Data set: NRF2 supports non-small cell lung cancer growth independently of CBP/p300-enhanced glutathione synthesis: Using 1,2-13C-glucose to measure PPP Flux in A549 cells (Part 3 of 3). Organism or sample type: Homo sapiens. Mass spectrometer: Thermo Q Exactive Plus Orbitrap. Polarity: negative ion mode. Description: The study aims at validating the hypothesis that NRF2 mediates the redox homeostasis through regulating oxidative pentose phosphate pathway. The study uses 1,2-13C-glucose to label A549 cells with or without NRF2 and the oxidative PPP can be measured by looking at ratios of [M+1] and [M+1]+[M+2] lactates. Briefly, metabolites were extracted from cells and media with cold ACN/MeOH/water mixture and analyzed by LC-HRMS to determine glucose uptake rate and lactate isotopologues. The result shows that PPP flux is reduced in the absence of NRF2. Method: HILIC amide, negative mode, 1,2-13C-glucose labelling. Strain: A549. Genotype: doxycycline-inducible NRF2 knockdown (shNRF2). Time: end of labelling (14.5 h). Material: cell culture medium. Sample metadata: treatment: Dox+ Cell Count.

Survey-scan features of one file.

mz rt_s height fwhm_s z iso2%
217.011 262 2.8e5 4 - -
197.092 262 2.4e5 3 - -
222.030 262 2.1e5 1 - -
351.112 262 1.7e5 2 - -
268.130 262 1.6e5 4 - -
103.955 262 1.6e5 2 - -
117.000 262 1.1e5 1 - -
249.025 262 5.4e5 3 - -
122.021 262 2.7e5 5 - -
145.049 262 2.6e5 4 - -
276.992 262 2.3e5 3 - -
307.998 262 2.0e5 2 - -
402.999 262 1.6e5 2 - -
381.009 262 1.4e6 5 1 -
463.012 262 8.3e5 4 1 -
619.020 262 7.7e5 2 - -
545.015 262 4.5e5 3 - -
225.994 262 2.6e5 3 - -
627.018 262 2.4e5 3 - -
739.000 262 2.4e5 2 - -
492.990 262 2.2e5 3 - -
472.004 262 1.9e5 2 - -
76.256 262 1.6e5 2 - -
537.017 262 1.5e6 2 1 -
345.016 262 5.4e5 3 - -
656.997 262 4.1e5 2 - -
61.227 262 3.4e5 2 - -
139.806 262 2.9e5 5 - -
142.242 262 2.8e5 5 - -
509.022 262 2.7e5 4 - -
701.023 262 2.6e5 2 - -
155.031 262 1.9e5 3 - -
70.338 262 1.6e5 1 - -
387.273 262 1.4e5 2 - -
191.921 262 1.4e5 4 - -
715.039 263 1.2e6 2 1 -
574.994 263 3.3e5 2 - -
440.998 263 2.9e5 2 - -
410.987 263 2.2e5 3 - -
320.997 263 2.1e5 4 - -
139.803 263 1.9e5 3 - -
362.128 263 1.5e5 2 - -
87.044 263 1.4e5 6 - -
207.045 263 1.2e5 2 - -
266.078 263 1.1e5 3 - -
181.009 263 1.2e6 4 - -
390.001 263 3.2e5 2 - -
427.019 263 3.1e5 3 - -
127.995 263 3.1e5 3 - -
358.995 263 2.6e5 2 - -
116.971 263 1.8e5 4 - -
620.023 263 1.8e5 2 - -
523.001 263 1.4e5 2 - -
263.012 263 4.7e5 3 - -
294.982 263 4.3e5 3 - -
374.014 263 3.9e5 2 - -
121.013 263 2.5e5 4 - -
206.004 263 2.4e5 2 - -
137.026 263 2.1e5 3 - -
346.260 263 1.7e5 5 - -
109.985 263 1.3e5 3 - -
215.014 263 7.4e5 4 - -
327.057 263 4.3e5 3 - -
129.055 263 4.3e5 148 - -
154.993 263 4.0e5 4 - -
143.070 263 2.9e5 141 - -
197.048 263 1.9e5 4 - -
255.196 263 8.6e4 3 - -
265.075 264 9.5e5 4 - -
129.975 264 5.3e5 1 - -
180.037 264 3.9e5 2 - -
149.944 264 2.1e5 11 - -
181.034 264 1.6e5 4 - -
142.074 264 1.6e5 4 - -
115.039 264 5.6e5 55 - -
283.029 264 2.2e5 6 - -
68.013 264 1.5e5 2 - -
97.039 264 1.0e5 2 - -
95.979 264 2.0e5 3 - -
163.051 264 1.4e5 2 - -
257.006 264 1.2e5 3 - -
117.055 264 1.2e5 3 - -
95.024 264 9.2e4 8 - -
83.024 264 8.3e5 5 - -
148.905 264 8.9e4 2 - -
101.980 265 3.3e5 2 - -
125.899 265 2.2e5 1 - -
248.986 265 1.7e5 1 - -
148.969 265 1.6e5 2 - -
127.050 265 1.0e5 2 - -
284.990 265 9.7e4 2 - -
248.849 265 8.4e4 1 - -
216.004 265 3.4e5 2 - -
96.975 265 2.6e5 9 - -
350.028 265 9.1e4 2 - -
205.012 265 1.5e6 2 2 -
175.002 265 1.4e6 2 2 -
117.018 265 2.5e5 4 - -
206.500 265 2.4e5 3 - -
163.519 265 1.3e5 5 - -
